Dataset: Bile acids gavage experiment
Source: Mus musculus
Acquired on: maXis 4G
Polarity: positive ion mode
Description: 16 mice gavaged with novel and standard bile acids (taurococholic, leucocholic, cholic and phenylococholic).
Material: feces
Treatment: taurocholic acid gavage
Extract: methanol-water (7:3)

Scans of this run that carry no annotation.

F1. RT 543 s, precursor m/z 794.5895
748.5211 (5)
651.5184 (7)
606.5586 (6)
403.2266 (6)
361.7722 (5)
270.9772 (7)
249.1643 (5)
241.1442 (5)
209.1368 (6)
205.1398 (7)
203.1632 (7)
202.1179 (5)
200.1141 (6)
199.0948 (10)
191.1311 (9)
186.0826 (5)
185.0697 (8)
184.0743 (100)
177.1143 (25)
165.1079 (5)
164.0123 (6)
159.1237 (5)
147.1043 (19)
146.9805 (10)
133.0885 (13)
115.1164 (5)
103.0806 (7)
89.0655 (12)

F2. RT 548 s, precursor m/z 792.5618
605.5443 (6)
205.1444 (6)
191.1280 (13)
189.1469 (4)
185.0807 (6)
184.0751 (100)
177.1116 (9)
147.1014 (7)
146.9824 (5)
133.0901 (16)
89.0663 (4)

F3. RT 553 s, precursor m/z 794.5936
781.5446 (7)
606.5558 (11)
597.4834 (7)
475.2793 (7)
403.2368 (8)
329.1779 (8)
249.1700 (10)
235.1533 (10)
221.1371 (9)
213.1114 (8)
205.1409 (10)
191.1309 (18)
189.1527 (8)
185.0814 (9)
184.0740 (100)
177.1121 (29)
173.1214 (7)
171.0975 (7)
161.1226 (13)
159.1355 (9)
147.1020 (10)
143.1083 (7)
133.0878 (58)
115.0768 (11)
103.0804 (14)
90.0679 (10)
89.0644 (15)
81.0750 (8)

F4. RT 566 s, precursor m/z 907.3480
907.3522 (100)
903.7064 (7)
782.5830 (10)
780.5655 (7)
649.5200 (8)
628.5514 (7)
458.9338 (7)
447.2657 (10)
443.1650 (10)
321.2351 (7)
305.9810 (9)
283.0184 (13)
281.1700 (7)
260.1607 (8)
219.1689 (7)
191.1314 (10)
189.1540 (10)
184.0717 (7)
177.1121 (12)
175.1291 (12)
173.1552 (9)
164.1349 (8)
159.1035 (8)
147.1059 (10)
133.0855 (10)
129.0970 (10)
117.0978 (8)
101.0962 (7)

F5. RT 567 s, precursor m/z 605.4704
605.4730 (100)
603.4557 (2)
395.1930 (2)
349.1498 (2)
322.2444 (4)
321.2382 (19)
308.2237 (4)
307.2225 (43)
200.9566 (2)
193.0871 (2)
191.0580 (2)
169.0821 (3)
162.0981 (2)

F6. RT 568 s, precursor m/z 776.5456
774.5329 (23)
721.4828 (49)
637.5532 (20)
597.4961 (19)
392.2874 (19)
387.2873 (33)
386.2723 (35)
385.2711 (26)
359.1970 (25)
315.1468 (22)
293.1988 (24)
282.1806 (20)
257.1297 (26)
249.1713 (37)
205.1452 (47)
203.1649 (19)
191.1280 (68)
187.1274 (27)
186.1237 (45)
184.0740 (66)
179.1183 (19)
177.1096 (58)
147.1038 (100)
145.1257 (25)
133.0888 (65)
129.0888 (34)
103.0780 (50)
89.0656 (40)

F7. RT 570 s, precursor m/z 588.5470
588.5483 (100)
529.4467 (25)
430.3537 (25)
403.3130 (27)
389.2467 (25)
386.3646 (32)
307.1837 (25)
299.1402 (66)
299.0542 (26)
297.2315 (24)
283.1216 (34)
279.2244 (60)
264.2618 (28)
255.0940 (29)
242.9620 (25)
231.1446 (24)
225.1527 (28)
200.1194 (24)
199.1492 (27)
193.0912 (29)
191.1029 (27)
181.0865 (30)
158.9661 (31)
151.1139 (25)
105.0719 (46)
95.0986 (30)

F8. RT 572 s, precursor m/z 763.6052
761.5873 (8)
760.5787 (16)
185.0771 (12)
184.0740 (100)
133.0880 (5)

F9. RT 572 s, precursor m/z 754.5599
697.4792 (12)
614.5728 (6)
613.5568 (14)
361.2726 (19)
251.1635 (4)
237.1640 (4)
215.1429 (6)
207.1327 (5)
205.1456 (11)
203.1661 (5)
199.0939 (5)
192.1344 (4)
191.1279 (14)
189.1539 (6)
187.1149 (10)
184.0745 (100)
177.1124 (11)
147.1048 (12)
133.0879 (12)
117.0960 (6)

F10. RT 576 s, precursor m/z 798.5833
413.2656 (100)
391.2834 (9)
301.1344 (6)
279.1558 (11)
213.1102 (4)
205.1476 (7)
184.0742 (26)
177.1155 (7)
167.0349 (26)
149.0258 (62)
147.1004 (6)
145.1262 (7)
133.0886 (11)
113.1369 (5)
103.0794 (7)
89.0665 (5)

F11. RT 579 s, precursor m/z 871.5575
483.2934 (4)
482.2870 (11)
481.2804 (29)
415.2748 (5)
414.2658 (16)
413.2640 (100)
226.9518 (6)
205.1431 (6)
191.1303 (4)
147.0996 (6)
145.1209 (4)
133.0880 (9)

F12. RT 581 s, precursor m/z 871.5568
482.2852 (19)
481.2819 (46)
415.2740 (8)
414.2685 (32)
413.2642 (100)
301.1361 (5)
227.1248 (6)
191.1302 (7)
177.1136 (7)
161.1172 (5)
159.1397 (4)
147.1044 (6)
133.0900 (9)
115.1181 (5)
103.0792 (5)
101.0681 (5)
89.0601 (5)

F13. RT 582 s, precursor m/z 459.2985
348.1762 (9)
347.1727 (32)
293.1125 (5)
292.1178 (10)
291.1136 (52)
237.1199 (4)
236.9868 (6)
236.0534 (6)
235.0507 (100)
203.1885 (6)
179.1104 (5)
155.1028 (4)
148.0864 (4)
147.1185 (14)
137.0586 (5)
125.0836 (5)
123.0473 (5)
120.9889 (5)
119.0879 (5)
111.0885 (5)
93.0756 (6)
91.0593 (5)

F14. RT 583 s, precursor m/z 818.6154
482.2927 (24)
481.2829 (78)
431.2298 (7)
427.2718 (7)
425.2104 (9)
417.2394 (10)
413.2729 (6)
345.1934 (6)
331.2173 (6)
271.1524 (7)
253.1619 (9)
249.1632 (7)
235.1577 (7)
223.0938 (7)
205.1430 (9)
203.1590 (6)
191.1282 (22)
185.0764 (7)
184.0738 (100)
180.1083 (6)
177.1123 (29)
147.1051 (15)
145.1244 (11)
133.0919 (15)
129.0943 (9)
103.0804 (9)
89.0674 (7)
87.0491 (6)

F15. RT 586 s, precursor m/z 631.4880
631.4868 (16)
334.2430 (21)
333.2378 (100)
322.2425 (7)
321.2389 (71)
195.1001 (5)
179.0697 (5)
135.0047 (7)

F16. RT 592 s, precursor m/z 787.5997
787.6022 (8)
785.5977 (11)
784.5797 (12)
605.5499 (6)
199.0927 (5)
191.1292 (9)
184.0737 (100)
180.1053 (5)
177.1133 (10)
147.1043 (15)
133.0870 (10)
129.0921 (4)
89.0632 (5)

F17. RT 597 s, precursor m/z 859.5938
797.4924 (7)
545.3312 (7)
442.3196 (18)
442.2921 (25)
441.2929 (100)
326.2238 (6)
305.9681 (7)
249.1756 (7)
244.1574 (6)
222.1434 (11)
215.1136 (6)
214.1479 (6)
209.1338 (8)
208.0000 (7)
207.1264 (7)
205.1476 (7)
203.1625 (7)
195.0813 (6)
191.1201 (10)
177.1085 (9)
159.1420 (8)
147.1045 (18)
143.1087 (10)
133.0878 (22)
131.1104 (6)
123.0464 (11)
103.0792 (6)
89.0615 (8)

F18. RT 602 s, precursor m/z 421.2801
351.2026 (4)
350.1914 (7)
322.1670 (7)
321.1607 (13)
309.1572 (7)
292.1336 (4)
252.0846 (15)
251.0817 (100)

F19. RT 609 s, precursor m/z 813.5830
811.5960 (25)
811.5436 (7)
810.5876 (22)
447.2719 (5)
441.2951 (5)
291.2155 (6)
285.1628 (5)
279.1447 (6)
271.1463 (6)
266.1977 (5)
263.1801 (7)
222.1519 (5)
216.9269 (5)
213.1090 (7)
207.9937 (4)
199.0874 (4)
193.1409 (4)
192.1245 (5)
186.1266 (7)
184.0735 (100)
177.1122 (12)
175.1292 (9)
160.1115 (5)
147.1069 (5)
133.0854 (13)
132.1060 (6)
117.0944 (6)
103.0810 (7)

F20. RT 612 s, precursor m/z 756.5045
754.5401 (9)
614.5627 (6)
613.5571 (9)
441.2996 (9)
399.2505 (9)
395.2520 (13)
378.9174 (6)
350.7365 (6)
342.2363 (6)
330.2852 (7)
295.1443 (9)
270.9748 (8)
263.1969 (6)
226.9493 (16)
222.1532 (7)
220.2631 (7)
215.1350 (7)
205.1424 (12)
193.1322 (11)
191.1271 (8)
184.0728 (100)
177.1122 (16)
158.1292 (6)
147.1078 (8)
145.1246 (12)
133.0901 (19)
115.0795 (6)
99.0880 (6)

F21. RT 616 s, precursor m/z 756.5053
754.5695 (13)
573.9283 (8)
565.3607 (8)
506.3412 (8)
417.3672 (8)
375.2183 (8)
309.1674 (8)
295.1473 (13)
271.1532 (10)
270.9785 (9)
257.1375 (8)
245.1334 (8)
235.1569 (9)
235.1313 (13)
233.1733 (11)
230.1436 (8)
227.1254 (8)
213.1051 (9)
205.1471 (8)
191.1271 (8)
184.0743 (100)
177.1088 (12)
147.1055 (12)
145.1247 (8)
143.1105 (8)
133.0904 (12)
123.1227 (10)
99.0826 (9)

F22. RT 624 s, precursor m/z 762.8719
760.5806 (21)
759.5737 (12)
717.4891 (8)
680.4622 (7)
679.4213 (7)
507.3013 (7)
505.3295 (13)
496.3383 (9)
490.9397 (7)
331.2118 (11)
305.8605 (8)
234.8328 (9)
226.9508 (13)
224.1341 (7)
217.1722 (7)
206.1399 (7)
205.1407 (8)
195.1007 (12)
194.1222 (8)
189.1483 (10)
184.0739 (100)
180.1012 (7)
177.1152 (16)
147.1169 (11)
133.0840 (13)
103.0785 (13)
101.0734 (11)
83.0885 (8)

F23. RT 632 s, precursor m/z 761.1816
759.5582 (17)
758.5814 (16)
621.4157 (7)
563.3707 (9)
547.3549 (8)
505.3337 (11)
478.0319 (7)
447.3013 (7)
354.8846 (8)
311.1429 (7)
270.9772 (9)
252.1856 (7)
233.1755 (17)
227.1280 (9)
226.9547 (13)
216.9238 (7)
215.1404 (17)
199.0955 (9)
191.1291 (14)
186.1242 (11)
184.0733 (100)
175.1299 (15)
159.1429 (7)
157.1249 (12)
133.0861 (12)
115.0822 (8)
103.0789 (9)
101.0759 (9)

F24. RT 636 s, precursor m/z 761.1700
759.6240 (10)
758.5828 (10)
757.5406 (9)
679.4240 (8)
626.9030 (8)
621.4117 (15)
559.5212 (10)
505.3217 (9)
467.7974 (8)
457.3232 (9)
438.2853 (10)
377.2254 (8)
363.1646 (8)
352.8887 (10)
285.0093 (8)
253.1595 (12)
235.1461 (11)
233.1811 (19)
213.1086 (9)
205.1448 (10)
191.1354 (10)
184.0766 (100)
177.1105 (9)
175.1374 (28)
165.0968 (9)
159.1371 (15)
157.1218 (21)
133.0861 (13)

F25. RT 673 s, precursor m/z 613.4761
613.4786 (100)
541.3004 (6)
351.2036 (8)
342.9821 (6)
321.2405 (7)
313.0995 (7)
311.2887 (6)
311.1362 (6)
293.1438 (8)
292.0767 (5)
288.0645 (6)
283.2588 (16)
281.0990 (7)
271.0455 (5)
270.9792 (11)
247.0844 (6)
235.1324 (12)
226.9582 (9)
221.1127 (6)
205.0432 (5)
195.1059 (6)
193.0831 (11)
185.0202 (5)
181.0881 (11)
175.0343 (8)
138.0692 (10)
136.0094 (13)
135.0054 (17)

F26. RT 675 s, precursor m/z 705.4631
703.4056 (5)
639.4822 (10)
638.4774 (32)
637.4772 (100)
551.3271 (6)
550.4020 (5)
434.0796 (4)
404.1234 (5)
403.1812 (4)
375.3027 (4)
363.1673 (4)
353.1768 (5)
338.1914 (7)
325.2097 (8)
317.2166 (5)
299.0285 (5)
295.1444 (4)
279.1825 (6)
269.1382 (5)
255.1349 (5)
226.9523 (24)
195.1004 (4)
181.0859 (5)
164.9238 (5)
158.9637 (5)
115.0805 (5)
97.0712 (4)
89.0677 (7)

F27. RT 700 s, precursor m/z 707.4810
664.4555 (8)
641.4993 (13)
640.5018 (32)
639.4929 (100)
638.5477 (7)
552.3467 (7)
551.3254 (12)
495.2663 (6)
437.2245 (6)
431.2574 (6)
411.1606 (7)
401.1439 (6)
391.2177 (7)
325.2176 (6)
293.1736 (8)
270.9714 (6)
247.2145 (7)
245.1120 (6)
237.1131 (12)
226.9515 (23)
219.1211 (5)
186.1330 (7)
177.0938 (8)
172.9810 (5)
167.1441 (5)
138.0704 (7)
132.9897 (6)
99.0842 (6)

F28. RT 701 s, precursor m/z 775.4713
709.5160 (8)
641.5130 (19)
641.4719 (11)
640.4980 (31)
639.4983 (100)
619.4662 (5)
595.3405 (6)
485.2668 (5)
433.1964 (6)
341.0523 (5)
336.2194 (5)
306.8969 (7)
226.9479 (10)
219.1552 (6)
209.0770 (6)
186.1253 (6)
181.0865 (9)
160.1449 (7)
147.0073 (6)

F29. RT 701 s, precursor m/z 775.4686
642.4899 (5)
641.5061 (12)
640.5049 (32)
639.4947 (100)
370.0507 (4)
353.1978 (5)
329.1646 (5)
310.0658 (5)
270.9689 (5)
197.0753 (6)
184.0742 (4)
123.0351 (4)
115.1237 (5)
95.0948 (4)

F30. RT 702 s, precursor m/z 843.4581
710.5325 (5)
640.4917 (5)
305.1732 (4)
276.1734 (5)
226.9541 (100)
162.0498 (6)
159.9767 (5)
158.9656 (42)
133.0833 (5)
90.9824 (13)
